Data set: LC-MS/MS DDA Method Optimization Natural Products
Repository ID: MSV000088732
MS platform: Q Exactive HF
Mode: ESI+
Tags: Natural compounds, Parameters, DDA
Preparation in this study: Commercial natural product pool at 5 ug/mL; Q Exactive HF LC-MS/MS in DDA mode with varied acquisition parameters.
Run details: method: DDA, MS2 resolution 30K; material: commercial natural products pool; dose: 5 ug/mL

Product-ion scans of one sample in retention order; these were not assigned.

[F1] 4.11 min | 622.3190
94.0503 4; 103.0395 5; 126.0078 5; 259.8378 5; 291.9590 5; 431.2040 10; 436.0616 5; 446.8868 5; 449.2142 6; 449.7812 5; 498.3696 5; 503.0616 5; 562.2999 12; 622.3196 100

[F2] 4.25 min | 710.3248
56.0254 4; 102.0985 5; 115.1465 5; 175.1605 6; 230.0493 5; 234.1218 4; 303.3162 11; 303.3371 14; 502.9162 6; 609.8654 5; 613.3408 100

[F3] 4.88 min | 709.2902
62.9824 15; 90.9772 100; 212.0295 22; 244.0557 97; 303.3214 8; 332.1468 45; 350.1571 3; 354.1287 5; 400.1350 3

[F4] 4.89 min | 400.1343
62.9824 12; 72.0769 3; 74.0971 9; 75.8960 3; 90.9772 100; 147.0536 4; 212.0295 18; 244.0557 45; 303.3260 4; 332.1476 30; 336.1675 3; 373.6838 3

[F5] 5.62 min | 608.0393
216.8352 15; 234.9685 6; 252.9795 4; 268.9898 4; 286.9986 3; 288.9795 8; 299.0007 9; 300.9790 2; 303.3278 5; 310.9999 94; 312.9791 43; 326.9949 93; 327.0175 3; 330.9898 76; 331.0122 4; 340.9736 4; 352.0254 4; 354.0057 4; 354.9898 100; 358.9846 10; 368.0225 2; 396.0164 5

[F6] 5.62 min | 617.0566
303.3246 2; 307.0078 30; 319.0080 4; 335.0027 15; 337.0184 23; 353.0135 100; 362.9977 33; 381.0083 58; 404.0251 6; 589.0587 3

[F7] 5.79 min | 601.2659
81.0808 5; 180.0449 8; 195.9806 7; 198.0552 100; 212.0708 83; 227.8355 6; 249.1384 10; 251.1032 9; 259.0865 11; 287.0814 62; 303.3335 10; 315.0760 18; 333.0856 9; 333.1602 7; 347.1019 29; 408.1710 30; 436.1649 16; 468.1893 7; 480.1767 12; 569.2390 14; 584.8521 7

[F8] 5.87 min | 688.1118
51.9443 5; 100.0761 100; 129.0076 6; 154.0622 8; 185.0601 22; 186.8474 5; 199.0387 10; 214.0940 5; 229.0505 6; 255.0642 9; 283.0599 13; 289.0829 6; 291.0645 6; 323.0906 9; 420.3226 6; 469.7273 7

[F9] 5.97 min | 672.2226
70.0928 4; 76.0174 5; 81.9868 4; 220.1002 10; 222.1155 7; 248.0945 29; 300.0247 5; 301.0153 100; 302.0233 39; 303.0317 17; 322.8335 5; 329.0108 98; 344.0220 18; 346.0377 76; 347.0206 8; 389.2812 5; 426.0620 21; 525.8992 5; 592.6301 5; 620.9191 5

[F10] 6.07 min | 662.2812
57.0706 11; 58.9648 4; 74.0970 100; 186.7875 4; 219.9973 16; 303.3331 4; 318.6930 4; 331.9044 4; 502.0325 3; 631.5795 4; 649.9528 4

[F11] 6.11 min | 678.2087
138.0526 7; 251.1364 5; 277.1156 3; 279.1312 4; 303.1679 5; 326.9922 9; 329.0107 2; 331.1627 7; 348.1890 9; 360.1521 3; 368.0361 3; 369.0397 3; 370.0345 100; 374.1679 6; 375.1761 3; 376.1844 13; 397.0344 5; 411.0605 2; 538.1125 4; 581.1561 3; 635.1653 10; 678.2083 12

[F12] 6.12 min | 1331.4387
133.8553 7; 153.8647 7; 217.9532 28; 217.9664 18; 251.1361 11; 280.8910 7; 303.3213 7; 326.9887 6; 368.0368 100; 370.0346 76; 376.1849 19; 389.3722 6; 633.1688 10; 635.1653 10; 676.2097 21; 678.2079 21; 682.4263 7; 789.3134 6; 855.7742 7; 1006.8256 8; 1209.7784 7

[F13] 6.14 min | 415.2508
89.0602 5; 103.9151 3; 104.8949 3; 200.1433 4; 210.1276 5; 224.1431 4; 260.1432 4; 266.1537 11; 306.1853 12; 314.7202 3; 316.1700 4; 358.2165 11; 415.2504 100

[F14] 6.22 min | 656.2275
181.1336 15; 206.0602 8; 207.0681 27; 209.1286 7; 221.1071 9; 222.1154 11; 250.1099 9; 259.9887 6; 277.0157 12; 287.9837 9; 291.1697 26; 301.0162 23; 301.0328 6; 303.0311 100; 303.3318 13; 305.0107 16; 331.0261 7; 348.0526 35; 348.1823 28; 357.0423 19; 385.0366 48; 428.0784 15

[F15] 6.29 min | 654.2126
191.0730 4; 207.0681 8; 207.0916 4; 220.0996 9; 221.1075 7; 222.1156 10; 248.0944 25; 259.9896 5; 271.9890 4; 287.0006 4; 299.0178 5; 300.0224 3; 301.0157 100; 302.0233 33; 303.0312 16; 303.3248 4; 329.0106 87; 344.0211 24; 345.0420 3; 346.0370 68; 383.0383 5; 426.0623 13

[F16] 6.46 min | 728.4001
57.8949 6; 221.2573 14; 228.8944 6; 367.7193 6; 543.2965 8; 710.3879 10; 728.3997 100

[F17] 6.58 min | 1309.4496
181.1338 31; 191.0728 7; 207.0683 11; 209.1287 18; 291.1703 100; 299.0185 15; 301.0161 11; 301.0335 79; 302.0374 7; 303.0315 67; 303.3171 8; 303.3394 10; 346.0554 15; 348.0535 9; 355.0441 21; 357.0417 16; 383.0391 77; 385.0372 68; 426.0809 27; 428.0792 24; 636.2181 42; 638.2165 38

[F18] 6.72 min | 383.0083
303.3279 3; 313.9875 16; 316.0490 3; 323.9715 5; 341.9823 30; 355.9612 44; 359.9925 100; 360.0326 3; 364.9969 4; 383.0072 8

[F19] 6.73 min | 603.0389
58.9611 6; 70.9055 6; 104.0855 7; 163.1016 6; 163.1218 8; 207.9409 7; 217.8769 17; 217.8903 28; 303.3313 15; 350.9973 28; 501.8911 7; 538.5494 8; 559.9003 8; 603.0405 100

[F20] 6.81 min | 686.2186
92.0021 4; 126.0428 3; 144.9209 3; 155.1570 3; 209.1074 7; 221.1404 14; 235.9704 5; 238.1101 10; 257.9915 16; 285.9857 6; 299.0177 28; 314.3580 4; 315.0126 12; 317.0282 100; 446.3838 5; 566.4864 4; 576.2162 4

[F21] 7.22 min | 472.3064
57.0707 11; 69.9123 4; 74.0971 100; 88.9956 5; 117.1491 4; 217.8007 4; 219.1154 25; 303.3340 6; 334.6634 5; 368.1775 4; 421.2648 5

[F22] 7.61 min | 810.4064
100.0761 6; 184.0023 2; 311.1381 2; 328.1617 3; 396.2263 9; 543.2932 29; 571.2881 5; 588.3164 16; 610.2977 9; 611.2829 2; 724.4028 12; 742.3379 3; 742.4146 100; 801.6853 2

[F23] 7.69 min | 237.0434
55.9351 36; 57.9015 4; 70.9126 4; 74.9316 6; 80.0686 3; 130.8873 4; 165.0550 5; 169.9331 6; 183.9124 44; 185.9278 7; 195.0193 5; 195.9126 4; 201.9227 37; 203.9388 13; 205.0221 15; 213.9227 71; 214.0271 44; 215.0112 5; 219.9332 12; 223.0322 100; 231.9334 11

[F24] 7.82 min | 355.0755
69.0342 100; 162.0680 4; 165.0548 95; 180.0949 4; 217.0078 84; 251.9729 4; 259.9081 4; 287.0493 46; 295.0555 5; 303.3237 5; 323.0499 7; 340.0422 5; 352.8201 5; 355.0754 13

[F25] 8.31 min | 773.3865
53.8938 5; 61.9087 5; 66.0073 5; 68.9023 5; 88.9299 5; 157.9528 5; 160.1266 5; 247.1062 6; 248.1372 8; 256.7336 4; 302.1126 6; 305.1582 7; 419.2259 48; 506.2574 6; 561.0481 5; 602.2940 12; 606.0721 7; 629.5191 5; 743.3719 12; 755.3795 6; 773.3851 100

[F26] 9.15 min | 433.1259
57.0707 20; 71.0303 8; 71.0862 23; 85.1017 20; 149.0236 23; 162.9005 9; 177.0135 8; 248.8138 9; 303.3257 13; 338.9037 8; 433.1259 100

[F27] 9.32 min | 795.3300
114.0553 2; 121.0651 4; 160.0346 5; 205.0950 4; 248.1368 4; 294.1429 10; 317.1584 5; 363.1638 4; 377.1472 3; 391.1951 18; 413.1768 7; 460.2172 8; 474.1994 12; 482.1999 3; 513.2480 4; 541.2414 6; 558.2690 2; 559.2513 4; 584.2847 17; 630.2902 16; 727.3423 100; 749.3214 7

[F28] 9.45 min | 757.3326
109.0603 4; 216.9348 32; 236.1597 3; 303.3214 6; 303.3390 4; 306.7110 3; 421.1847 12; 490.2074 5; 600.2570 5; 604.7177 3; 610.2957 3; 646.2641 10; 714.6295 4; 757.3320 100

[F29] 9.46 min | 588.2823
133.8729 2; 218.0527 6; 218.0655 11; 265.0847 27; 280.1082 100; 299.9350 3; 303.3281 5

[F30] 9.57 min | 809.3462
174.0503 4; 205.0946 4; 248.1372 4; 294.1424 9; 317.1584 3; 363.1638 4; 377.1477 3; 405.2109 17; 427.1932 6; 474.1999 11; 474.2333 7; 496.2140 3; 513.2470 4; 541.2421 5; 558.2684 3; 584.2841 17; 630.2897 15; 713.3619 2; 741.3581 100; 763.3408 6

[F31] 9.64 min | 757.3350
63.9374 2; 90.9772 22; 124.9501 3; 158.9641 12; 212.2283 2; 213.9410 2; 218.0699 7; 218.0832 7; 226.9514 8; 272.0554 5; 273.9063 2; 287.6960 2; 303.3217 3; 311.1163 2; 313.1137 2; 421.1844 8; 490.2048 4; 600.2602 3; 646.2626 12; 757.3318 100

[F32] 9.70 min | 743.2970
74.0973 7; 146.9818 2; 219.0931 2; 220.0995 53; 221.1036 2; 236.0946 4; 264.0902 6; 300.0219 2; 301.0157 63; 303.3322 7; 326.9948 17; 343.0084 2; 344.0114 5; 345.0054 100; 363.0159 14; 442.0583 12; 551.2923 2; 632.2993 2

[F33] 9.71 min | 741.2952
121.0647 10; 197.0902 10; 220.0997 54; 256.2153 10; 258.8276 12; 264.0916 11; 294.1430 24; 299.0179 55; 324.9979 11; 343.0076 100; 361.0189 19; 363.1639 13; 405.2104 54; 440.0603 16; 474.2014 35; 474.2351 13; 513.2473 19; 541.2433 32; 558.2729 14; 584.2850 28; 591.4347 11; 630.2896 77

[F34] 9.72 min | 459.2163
55.9973 5; 61.9937 5; 74.0970 15; 87.0310 4; 112.0163 5; 113.9899 4; 170.9205 4; 179.9742 5; 191.0248 4; 194.2047 5; 233.9485 5; 345.2054 5; 447.7246 5; 459.2166 100

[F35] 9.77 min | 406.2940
53.0052 5; 74.0971 12; 87.9822 4; 198.8306 5; 217.1835 7; 217.1962 28; 247.1146 4; 303.3334 8; 347.2552 5; 388.2814 5; 406.2925 100

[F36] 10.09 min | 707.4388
303.3348 16; 353.2621 5; 443.2764 11; 461.2872 71; 493.3131 53; 675.4086 26; 707.4377 100

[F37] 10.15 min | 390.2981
74.0970 4; 92.0701 2; 204.1541 2; 218.0594 11; 241.0357 1; 303.3199 2; 372.2862 2; 381.2048 2; 390.2973 100

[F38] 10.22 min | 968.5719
152.0683 15; 180.0632 23; 195.0627 36; 241.0683 4; 285.1833 5; 345.1812 7; 345.2033 52; 409.2351 6; 441.2613 5; 457.2552 18; 459.2712 16; 474.2829 13; 489.2824 68; 491.2979 5; 502.2775 58; 535.2871 11; 607.3971 7; 607.9739 4; 811.4977 30; 936.5461 24; 940.5736 12; 968.5697 100

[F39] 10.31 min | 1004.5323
104.0585 4; 174.0502 14; 202.0452 5; 209.0421 12; 213.0374 11; 214.0450 16; 320.1101 6; 345.2036 10; 381.2401 8; 397.2348 26; 409.2348 26; 419.2166 6; 427.2457 8; 429.2612 22; 441.2616 7; 451.2440 4; 453.2244 10; 596.3195 5; 607.3966 8; 618.3019 6; 636.3123 20; 936.5444 100

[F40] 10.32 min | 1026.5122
131.0081 3; 172.0346 5; 174.0502 18; 202.0453 15; 213.0374 11; 214.0448 14; 236.0272 3; 240.0223 4; 397.2350 100; 419.2168 24; 427.2458 3; 429.2613 36; 436.1828 6; 437.2285 5; 451.2429 11; 459.2088 4; 570.2796 3; 596.3207 6; 618.3000 4; 626.2661 4; 636.3124 21; 958.5205 3

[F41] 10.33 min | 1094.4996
172.0348 6; 174.0503 23; 185.0554 6; 202.0453 9; 213.0375 25; 214.0452 32; 217.2753 37; 245.1116 5; 303.3285 11; 397.2349 100; 419.2179 19; 427.2460 6; 429.2609 56; 436.1837 8; 437.2305 5; 451.2431 17; 567.3334 5; 574.3097 7; 596.3201 11; 618.3009 15; 636.3121 29; 794.3326 5

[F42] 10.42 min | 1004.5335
174.0503 20; 202.0448 9; 209.0421 11; 213.0375 19; 214.0449 18; 245.1134 5; 303.3331 10; 320.1103 8; 345.2039 6; 381.2387 6; 397.2351 33; 409.2344 25; 419.2160 11; 427.2451 10; 429.2612 29; 441.2607 9; 453.2234 9; 596.3186 8; 614.3292 5; 618.2990 6; 636.3119 33; 936.5444 100

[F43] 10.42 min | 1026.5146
131.0081 6; 172.0346 4; 174.0505 18; 185.0547 3; 202.0453 15; 213.0372 10; 214.0447 16; 236.0273 5; 240.0222 4; 303.3246 3; 397.2350 100; 419.2171 21; 427.2442 4; 429.2607 33; 436.1840 5; 437.2257 3; 451.2433 15; 502.2796 3; 570.2755 4; 596.3184 7; 618.3015 5; 636.3121 23

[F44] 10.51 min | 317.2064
62.9824 100; 95.0861 3; 104.9926 11; 107.0858 2; 148.8976 2; 217.1210 2; 261.8825 2; 293.3275 2; 317.2065 96

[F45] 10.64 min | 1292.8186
136.0895 4; 377.2529 2; 561.3733 3; 575.3895 4; 646.4272 4; 705.4648 2; 787.5421 2; 832.5639 3; 1084.7474 11; 1112.7418 23; 1134.7240 37; 1196.8400 4; 1206.8214 6; 1224.8314 100

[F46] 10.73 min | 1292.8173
136.0897 4; 216.8504 2; 216.8638 3; 377.2533 3; 490.3382 2; 561.3749 2; 575.3902 4; 646.4266 3; 705.4659 2; 787.5414 3; 832.5609 3; 1084.7474 11; 1112.7416 22; 1134.7239 41; 1196.8334 4; 1206.8213 7; 1224.8311 100

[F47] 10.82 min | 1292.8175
136.0894 4; 216.9592 6; 216.9725 2; 303.3203 2; 377.2513 2; 490.3362 3; 575.3895 4; 646.4257 3; 705.4640 2; 832.5615 3; 1084.7493 12; 1112.7427 21; 1134.7238 35; 1196.8368 7; 1206.8197 7; 1224.8311 100

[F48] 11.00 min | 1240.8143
102.1114 2; 137.8654 3; 154.8134 2; 218.1896 2; 218.2004 13; 303.3221 4; 303.3405 2; 403.0869 2; 662.4037 2; 1100.7288 3; 1112.7385 5; 1128.7131 12; 1194.8052 2; 1212.8187 7; 1222.7988 5; 1240.8143 100

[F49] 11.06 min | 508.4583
57.0706 11; 74.0971 100; 217.1075 4; 217.1203 15; 224.2524 2; 303.3258 6; 503.7894 2

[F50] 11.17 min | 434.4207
57.0706 9; 74.0971 100; 216.9468 11; 216.9600 11; 303.3229 7; 384.0566 3; 388.3177 3

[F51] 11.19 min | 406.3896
57.0706 11; 62.9703 4; 74.0971 100; 89.9283 4; 116.8475 4; 153.0910 5; 196.8312 5; 218.0597 10; 218.0724 23; 303.3208 10; 360.3240 28

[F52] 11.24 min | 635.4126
53.9007 7; 74.0970 11; 83.0859 7; 87.0447 9; 95.0859 8; 107.0858 11; 109.1014 9; 125.0963 21; 140.0413 6; 149.0962 9; 162.8195 8; 167.1069 11; 279.1957 7; 284.7480 7; 303.3246 8; 365.1579 7; 441.0319 6; 442.2710 7; 489.3537 9; 505.3502 7; 511.5859 6; 635.4133 100

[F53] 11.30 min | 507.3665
64.9781 3; 74.0970 14; 195.0993 7; 220.0220 12; 303.1284 3; 507.3661 100

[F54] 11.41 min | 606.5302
57.0705 8; 74.0971 100; 94.9488 3; 107.0858 3; 122.1543 3; 129.9874 4; 216.7793 34; 303.3161 3; 303.3338 9; 468.0017 3

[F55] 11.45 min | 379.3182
90.9772 8; 95.0192 5; 98.8735 6; 175.0340 7; 189.8671 6; 196.7704 6; 258.7126 7; 303.3241 21; 303.3416 6; 379.3184 100

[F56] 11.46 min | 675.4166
58.9840 2; 70.8934 2; 75.0441 5; 77.9658 2; 83.1189 2; 93.0055 2; 116.1349 2; 134.0507 2; 257.0280 3; 289.7574 2; 303.3267 3; 319.3311 2; 349.2076 2; 387.2493 2; 443.2765 15; 461.2873 23; 483.3068 11; 561.2910 2; 563.3707 3; 581.3828 6; 657.3969 8; 675.4082 100

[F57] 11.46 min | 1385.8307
461.2871 12; 479.2977 10; 501.3185 4; 581.3811 4; 599.3917 3; 657.3973 4; 675.4077 41; 693.4177 100

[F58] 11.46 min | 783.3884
62.9824 3; 81.9302 2; 143.0443 2; 187.0348 3; 219.0609 3; 259.0919 4; 299.1596 5; 479.2975 2; 495.2696 20; 501.2800 2; 501.3190 3; 513.2803 19; 517.2516 4; 535.2623 22; 697.3884 9; 715.4006 100; 715.4741 3; 719.3747 2; 737.3824 67

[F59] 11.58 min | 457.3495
83.0009 4; 87.9449 4; 224.1113 3; 252.8763 3; 303.3340 6; 457.3499 100

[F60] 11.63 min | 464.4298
57.0706 10; 58.0159 4; 74.0971 100; 93.8764 4; 158.1796 5; 205.1193 6; 212.0080 6; 303.3273 6; 441.7967 5
